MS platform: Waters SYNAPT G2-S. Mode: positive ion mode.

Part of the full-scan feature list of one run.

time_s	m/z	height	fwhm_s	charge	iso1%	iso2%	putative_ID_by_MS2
420	328.248	7.2e4	17	1	18	-
420	316.248	5.6e4	17	1	18	-
420	489.245	3.9e4	13	-	-	-
420	441.208	3.2e4	17	1	23	-
420	393.151	1.1e4	13	-	-	-
420	251.127	9.0e3	13	-	-	-
420	340.248	7.1e3	20	-	-	-
420	369.151	6.2e3	17	-	-	-
420	265.177	4.8e3	17	-	-	-
420	261.110	3.8e3	37	-	-	-
420	483.219	3.6e3	29	1	20	-
420	189.164	3.4e3	42	-	-	-
424	255.211	4.2e4	13	-	-	-	C19H27+
424	273.221	1.3e4	13	-	-	-
424	165.092	6.3e3	17	-	-	-
424	353.247	4.3e3	20	-	-	-
424	347.221	3.4e3	12	-	-	-
424	449.252	2.8e3	25	-	-	-
428	414.299	3.0e4	15	1	32	-	C26H40NO3+
428	384.274	1.1e4	17	-	-	-
428	432.310	6.4e3	12	-	-	-
428	631.344	5.3e3	12	1	36	-
428	609.362	5.3e3	15	-	-	-
428	463.192	4.1e3	12	-	-	-
432	250.178	5.8e3	17	-	-	-
432	301.154	3.8e3	20	-	-	-
435	342.263	2.1e4	15	1	22	-
435	437.213	5.7e3	28	-	-	-
435	591.312	5.0e3	12	-	-	-
435	301.076	3.0e3	15	-	-	-
440	513.267	7.6e3	20	-	-	-
444	288.290	1.4e5	16	1	17	-
444	355.263	2.7e4	21	-	-	-	C24H35O2+
448	416.315	3.2e4	13	-	-	-	C26H42NO3+
448	214.253	3.3e3	21	-	-	-
456	317.174	7.6e3	20	-	-	-
463	228.269	2.9e3	20	-	-	-
468	242.284	7.5e3	15	1	17	-
471	316.321	1.2e4	20	-	-	-
476	268.263	8.3e3	24	-	-	-
476	258.279	3.9e3	21	-	-	-
480	337.235	2.8e3	16	-	-	-
484	307.187	4.5e3	15	1	19	-
491	359.240	2.2e4	15	-	-	-
496	332.331	3.6e4	16	-	-	-
496	139.988	3.9e3	136	-	-	-
496	241.178	2.9e3	24	-	-	-
507	385.178	3.0e3	36	-	-	-
519	365.135	3.9e4	12	1	21	-
519	335.219	3.9e3	16	-	-	-
524	335.125	4.9e4	17	-	-	-
524	579.353	1.1e4	13	-	-	-
524	610.355	9.6e3	17	-	-	-
524	571.319	9.4e3	13	-	-	-
524	596.013	8.6e3	20	-	-	-
524	624.693	3.6e3	17	-	-	-
527	301.141	3.0e4	12	-	-	-
527	705.419	2.3e4	17	2	70	-
527	522.303	1.7e4	17	-	-	-
527	683.406	1.0e4	20	2	74	-
527	713.405	9.7e3	28	2	78	-
527	702.940	9.7e3	12	-	-	-
527	478.277	6.9e3	25	-	-	-
527	691.393	3.7e3	17	-	-	-
532	595.350	3.2e4	21	-	-	-
532	617.367	2.6e4	21	-	-	-
532	573.341	2.3e4	17	-	-	-
532	639.380	1.6e4	17	2	70	-
532	625.355	9.1e3	17	-	-	-
532	661.393	8.4e3	17	2	65	-
532	551.830	6.5e3	13	-	-	-
532	669.380	3.9e3	17	-	-	-
532	604.341	3.5e3	12	1	21	-
532	559.316	3.1e3	25	-	-	-
536	485.289	3.2e4	17	-	-	-
536	529.315	1.5e4	17	-	-	-
536	482.812	6.2e3	12	-	-	-
536	537.303	6.0e3	25	-	-	-
540	727.458	8.7e4	20	-	-	-
540	683.432	6.3e4	12	-	-	-
540	772.487	2.1e4	15	-	-	-
540	815.509	1.4e4	15	-	-	-
540	419.249	5.8e3	15	-	-	-
540	810.555	3.3e3	15	-	-	-
544	595.380	3.1e4	17	1	34	-
544	639.406	1.7e4	12	-	-	-
544	419.276	5.7e3	12	-	-	-
544	634.451	5.4e3	25	-	-	-
544	313.214	4.6e3	12	-	-	-
544	375.250	4.1e3	12	-	-	-
548	350.265	7.4e3	15	-	-	-
548	282.279	2.8e3	12	-	-	-
556	228.232	3.5e3	17	-	-	-
561	297.240	2.9e4	17	1	14	-
561	429.318	2.7e4	21	-	-	-
561	473.344	2.1e4	25	-	-	-
561	385.291	1.7e4	13	1	24	-
561	341.266	1.7e4	17	1	17	-
561	399.307	3.8e3	29	1	21	-
561	489.318	3.3e3	20	-	-	-
